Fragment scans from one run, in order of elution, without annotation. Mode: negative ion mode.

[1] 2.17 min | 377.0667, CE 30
177.0183 100
135.0439 67
179.0373 64
165.8407 31

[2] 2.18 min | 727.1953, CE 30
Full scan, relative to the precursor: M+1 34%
199.0253 100
175.0231 95

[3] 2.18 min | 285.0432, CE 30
119.0505 100

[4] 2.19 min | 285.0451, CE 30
119.0495 100
176.0442 15

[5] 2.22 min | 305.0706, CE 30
140.0471 100

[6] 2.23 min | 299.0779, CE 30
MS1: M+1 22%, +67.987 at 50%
137.0241 100

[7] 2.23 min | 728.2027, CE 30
429.2396 100

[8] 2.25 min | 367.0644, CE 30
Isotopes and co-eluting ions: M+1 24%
137.0241 100

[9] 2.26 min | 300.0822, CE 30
138.0274 100
137.0216 78

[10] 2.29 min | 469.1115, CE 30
153.0181 100

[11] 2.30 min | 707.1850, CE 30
353.0897 100

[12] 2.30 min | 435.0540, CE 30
137.0238 100

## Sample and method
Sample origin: Ipomoea batatas
Instrument: Shimadzu LCMS-9030
Preparation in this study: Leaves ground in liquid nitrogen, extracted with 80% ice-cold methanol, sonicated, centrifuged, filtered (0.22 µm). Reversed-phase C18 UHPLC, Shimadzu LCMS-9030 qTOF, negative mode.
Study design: Leaf metabolite profiles of four sweet potato cultivars grown in a randomized block trial in South Africa were compared by untargeted LC-MS. The aim was to find biochemical differences between cultivars.
Sample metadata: material: leaves; method: reversed-phase C18, negative mode, Shimadzu LCMS-9030 qTOF; strain: Blesbok; extract: 80% methanol
Study: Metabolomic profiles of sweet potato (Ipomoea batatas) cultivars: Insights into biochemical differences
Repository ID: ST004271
